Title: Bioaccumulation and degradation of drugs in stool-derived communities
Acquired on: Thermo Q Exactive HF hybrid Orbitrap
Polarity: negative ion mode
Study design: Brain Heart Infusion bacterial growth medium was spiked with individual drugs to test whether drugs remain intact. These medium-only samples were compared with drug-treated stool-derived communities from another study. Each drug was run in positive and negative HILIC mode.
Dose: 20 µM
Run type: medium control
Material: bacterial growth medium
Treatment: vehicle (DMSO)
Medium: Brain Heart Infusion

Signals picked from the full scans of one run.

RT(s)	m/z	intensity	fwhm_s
22	220.147	3.4e5	2
22	180.030	3.4e5	2
22	250.145	1.4e5	3
22	603.378	1.2e5	2
23	365.216	6.8e5	2
23	567.392	5.1e5	2
23	239.129	6.3e5	2
23	381.211	3.3e5	2
23	223.134	1.8e5	2
24	61.987	1.2e6	6
24	403.307	1.1e6	2
24	547.017	9.7e5	2
24	365.247	5.7e5	2
24	545.019	4.5e5	2
24	395.244	1.6e5	3
24	265.148	1.4e5	4
24	375.276	1.1e6	2
24	118.050	4.6e5	11
24	387.115	4.0e5	9
24	104.034	3.6e5	10
24	179.056	3.5e5	12
24	141.045	3.1e5	2
24	502.224	1.3e5	2
25	309.171	6.5e5	2
25	194.118	5.9e5	1
25	186.056	2.9e5	2
25	196.007	2.6e5	2
25	241.144	1.4e5	2
25	202.051	1.2e5	3
25	172.040	1.4e6	2
25	293.176	1.2e6	2
25	180.066	1.1e6	2
25	135.044	7.4e5	3
25	214.087	7.1e5	1
25	367.231	6.8e5	2
25	121.053	6.4e5	2
25	198.150	5.5e5	2
25	184.134	5.2e5	2
25	276.124	4.1e5	2
25	255.026	3.5e5	3
25	118.029	3.5e5	1
25	253.145	3.1e5	2
25	305.023	2.7e5	4
25	259.001	2.7e5	4
25	319.039	2.1e5	5
25	163.039	2.1e5	2
25	253.011	1.6e5	2
25	204.066	1.4e6	2
25	149.024	1.2e6	2
25	164.035	1.1e6	2
25	123.008	1.1e6	1
25	459.280	1.0e6	2
25	181.050	8.4e5	2
25	223.020	8.4e5	2
25	176.998	7.5e5	2
25	209.004	7.4e5	2
25	241.010	7.0e5	2
25	291.200	6.9e5	2
25	151.022	6.7e5	2
25	172.080	5.8e5	2
25	299.161	5.7e5	2
25	173.093	5.5e5	2
25	313.177	5.2e5	2
25	121.004	5.1e5	2
25	155.873	4.9e5	2
25	214.108	4.8e5	2
25	128.996	4.7e5	2
25	109.029	4.6e5	2
25	273.017	4.2e5	3
25	92.995	4.2e5	2
25	205.029	4.2e5	2
25	249.985	3.8e5	2
25	264.012	3.2e5	1
25	239.015	3.0e5	2
25	132.029	2.9e5	7
25	179.035	2.9e5	3
25	354.240	2.9e5	2
25	226.995	2.8e5	5
25	219.008	2.7e5	2
25	214.145	2.7e5	2
25	178.050	2.6e5	2
25	237.035	2.6e5	2
25	251.015	2.6e5	2
25	287.033	2.5e5	3
25	485.101	2.5e5	1
25	171.007	2.5e5	2
25	331.022	2.4e5	2
25	207.008	2.3e5	2
25	283.021	2.3e5	3
25	141.016	2.3e5	2
25	236.999	2.2e5	2
25	299.016	2.2e5	2
25	341.208	2.2e5	2
25	227.129	2.0e5	2
25	333.018	1.9e5	4
25	175.002	1.9e5	2
25	221.024	1.9e5	2
25	413.025	1.9e5	2
25	269.006	1.9e5	3
25	192.066	1.8e5	2
25	257.006	1.8e5	4
25	363.029	1.7e5	2
25	315.028	1.7e5	4
25	267.010	1.6e5	2
25	173.022	1.6e5	3
25	319.002	1.6e5	4
25	301.012	1.6e5	4
25	289.012	1.6e5	6
25	269.140	1.5e5	2
25	339.200	1.5e5	3
25	313.032	1.5e5	2
25	381.019	1.5e5	3
25	268.130	1.5e5	2
25	253.030	1.5e5	2
25	249.019	1.5e5	2
25	369.036	1.4e5	5
25	135.006	1.4e5	2
25	365.024	1.4e5	4
25	240.124	1.4e5	2
25	303.028	1.3e5	5
25	321.018	1.3e5	21
25	349.013	1.3e5	33
25	383.015	1.2e5	4
25	199.097	1.2e5	5
25	351.009	1.2e5	4
25	297.037	1.2e5	3
25	214.049	1.2e5	4
25	157.011	1.2e5	3
26	144.991	1.3e6	2
26	186.040	1.0e6	2
26	277.184	9.5e5	2
26	191.019	8.9e5	2
26	336.859	8.6e5	2
26	79.956	8.5e5	2
26	226.018	8.1e5	2
26	135.970	8.1e5	2
26	217.018	8.0e5	2
26	102.948	7.9e5	9
26	174.056	7.4e5	2
26	153.022	7.4e5	2
26	249.153	7.2e5	2
26	235.926	7.1e5	2
26	215.038	6.3e5	2
26	172.991	5.7e5	2
26	428.186	5.6e5	2
26	153.019	5.5e5	2
26	201.022	5.2e5	2
26	305.216	4.5e5	2
26	266.964	4.2e5	2
26	311.169	4.0e5	2
26	230.013	3.9e5	2
26	212.002	3.3e5	2
26	325.185	3.2e5	2
26	299.919	3.1e5	2
26	293.049	2.7e5	2
26	329.233	2.5e5	3
26	239.997	2.3e5	2
26	188.002	2.2e5	2
26	144.943	2.2e5	11
26	309.044	2.2e5	2
26	189.931	2.1e5	5
26	96.959	2.1e5	18
26	319.231	1.9e5	2
26	188.071	1.7e5	4
26	317.006	1.6e5	3
26	281.025	1.6e5	2
26	245.971	1.6e5	3
26	248.960	1.5e5	2
26	142.996	1.4e5	4
26	263.083	1.3e5	2
26	224.999	1.2e5	4
26	152.996	1.2e5	20
26	183.848	1.0e6	2
26	185.845	6.9e5	2
26	210.867	4.4e5	2
26	258.916	3.8e5	9
26	165.019	2.6e5	3
26	386.841	2.3e5	2
26	252.948	2.3e5	2
26	87.924	1.9e5	3
26	165.066	1.3e5	3
26	349.867	1.3e5	4
26	340.836	1.2e5	2
26	147.938	1.2e5	5
27	213.070	7.5e5	6
27	128.948	6.6e5	2
27	175.061	5.5e5	3
27	167.046	2.1e5	3
27	265.075	1.2e5	3
27	115.920	1.3e6	7
27	187.861	1.2e6	3
27	189.858	7.6e5	3
27	257.819	5.9e5	3
27	180.899	4.2e5	4
27	173.926	4.0e5	3
27	136.909	2.7e5	4
27	129.019	2.5e5	3
27	99.925	2.4e5	6
27	214.880	2.1e5	2
27	256.131	2.0e5	11
27	315.833	1.7e5	3
27	207.918	1.5e5	3
27	182.896	1.4e5	3
27	195.811	1.3e5	3
27	101.933	1.3e5	5
27	129.936	1.2e5	3
28	94.994	1.2e6	3
28	100.933	1.1e6	7
28	130.943	7.9e5	3
28	123.008	7.0e5	3
28	164.836	6.8e5	4
28	187.941	6.1e5	13
28	255.822	5.5e5	3
28	242.013	5.4e5	3
28	166.087	3.6e5	2
28	146.965	3.6e5	3
28	215.033	3.5e5	5
28	151.051	2.6e5	4
28	128.959	2.1e5	12
28	197.808	2.0e5	2
28	170.870	2.0e5	4
28	248.922	1.6e5	3
28	129.975	1.4e5	2
28	102.956	1.3e5	3
28	172.867	1.3e5	3
28	437.291	1.2e5	2
28	191.855	1.2e5	2
28	231.089	1.2e6	4
28	232.931	3.6e5	7
28	240.911	3.6e5	3
28	421.187	3.4e5	2
28	198.150	3.3e5	2
28	140.985	3.2e5	3
28	115.003	2.8e5	3
28	167.931	2.4e5	3
28	225.061	2.2e5	10
28	199.108	2.2e5	5
28	168.066	1.8e5	6
28	362.876	1.7e5	5
28	377.086	1.5e5	4
28	221.903	1.5e5	4
28	119.946	1.4e5	3
28	210.113	1.2e5	6
28	359.088	1.2e5	2
28	92.050	1.2e5	2
28	214.087	1.2e6	2
28	222.113	5.1e5	2
28	256.192	2.7e5	2
28	152.071	2.2e5	3
28	117.928	1.6e5	3
28	229.937	1.6e5	14
28	217.030	1.5e5	4
28	204.028	1.5e5	4
28	411.158	1.4e5	3
28	99.044	1.2e5	3
29	208.098	1.1e6	2
29	173.081	9.9e5	2
29	172.080	9.0e5	2
29	184.134	7.6e5	2
29	276.124	7.4e5	2
29	189.040	4.5e5	3
29	194.082	4.4e5	3
29	198.059	2.8e5	2
29	171.066	2.5e5	6
29	150.989	1.8e5	2
29	274.109	1.6e5	2
29	185.081	1.3e5	14
29	352.987	1.2e5	2
29	159.102	1.3e6	3
29	138.055	9.9e5	3
29	313.177	8.8e5	3
29	228.160	7.6e5	2
29	112.040	4.0e5	2
29	262.109	3.6e5	2
29	170.118	3.2e5	2
29	158.064	2.9e5	2
29	256.098	2.4e5	3
29	246.955	1.4e5	2
30	226.108	7.3e5	3
30	115.039	6.7e5	3
30	260.097	5.1e5	2
30	300.018	3.9e5	3
30	325.966	3.4e5	3
30	182.118	3.2e5	3
30	154.050	2.8e5	6
30	258.052	2.8e5	2
30	206.064	2.5e5	2
30	285.071	2.4e5	2
30	327.963	2.3e5	3
30	169.050	2.1e5	3
30	325.176	2.0e5	2
30	335.138	1.9e5	2
30	255.087	1.5e5	3
30	291.105	1.5e5	4
30	141.055	1.3e5	2
30	266.140	1.2e5	3
30	214.145	1.0e6	2
30	268.080	9.9e5	2
30	131.069	8.4e5	5
30	401.193	6.7e5	2
30	341.021	4.6e5	3
30	283.076	3.9e5	2
30	128.107	3.3e5	3
30	157.086	2.7e5	2
30	380.157	2.2e5	2
30	423.175	2.1e5	2
30	500.261	1.9e5	2
30	347.162	1.9e5	3
30	336.068	1.8e5	2
30	168.102	1.8e5	7
30	332.135	1.6e5	3
30	353.101	1.4e5	2
30	125.060	1.3e5	2
30	201.090	1.3e5	2
30	346.023	1.2e5	3
30	239.140	1.1e6	4
30	262.145	7.7e5	3
30	145.086	5.7e5	3
30	212.093	4.3e5	5
30	248.093	2.4e5	3
30	242.082	1.9e5	3
30	226.054	1.2e5	5
31	401.230	7.2e5	2
31	153.022	4.6e5	2
31	178.050	3.2e5	5
31	239.997	2.6e5	2
31	387.178	2.3e5	3
31	269.060	2.3e5	4
31	248.129	2.2e5	3
31	268.117	2.1e5	3
31	236.105	1.9e5	3
31	237.124	1.7e5	4
31	232.065	1.4e5	4
31	333.146	1.3e5	3
31	162.055	8.8e5	7
31	172.061	8.8e5	3
31	285.146	7.0e5	6
31	130.032	2.7e5	4
31	387.214	2.7e5	2
31	314.122	2.6e5	2
31	138.019	2.5e5	4
31	256.119	2.3e5	3
31	201.113	2.2e5	3
31	181.061	1.5e5	5
31	246.117	1.5e5	2
31	435.214	1.4e5	2
31	331.133	1.4e5	3
32	343.049	9.7e5	2
32	157.050	5.6e5	3
32	113.024	4.9e5	3
32	199.058	4.0e5	3
32	370.068	3.9e5	2
32	194.996	3.5e5	3
32	345.047	3.0e5	2
32	213.994	2.7e5	2
32	435.032	2.6e5	2
32	127.951	2.4e5	2
32	269.187	2.3e5	3
32	231.160	2.1e5	3
32	267.135	1.9e5	5
32	179.071	1.2e5	4
32	113.060	1.2e5	4
32	127.039	1.4e6	3
32	225.124	8.8e5	4
32	128.948	8.8e5	2
32	354.240	7.8e5	3
32	190.087	7.3e5	5
32	255.171	5.0e5	5
32	230.996	4.7e5	3
32	152.035	4.7e5	2
32	244.098	4.5e5	5
32	259.192	4.2e5	2
32	214.072	3.7e5	9
32	177.040	3.5e5	4
32	253.002	2.9e5	2
32	143.034	2.9e5	4
32	391.034	2.6e5	2
32	194.045	2.1e5	5
32	232.101	2.1e5	4
32	241.119	2.0e5	3
32	157.067	2.0e5	3
32	119.975	2.0e5	3
32	223.109	1.9e5	5
32	396.214	1.9e5	3
32	388.225	1.8e5	3
32	464.163	1.5e5	3
32	250.120	1.4e5	5
32	196.098	1.3e5	8
32	79.956	1.3e5	3
33	139.003	9.0e5	3
33	271.130	7.8e5	6
33	110.024	4.9e5	2
33	283.130	4.1e5	5
33	93.034	3.8e5	5
33	269.114	2.9e5	6
33	512.148	2.9e5	2
33	112.962	2.7e5	8
33	253.119	2.7e5	3
33	340.224	2.6e5	4
33	254.103	2.1e5	5
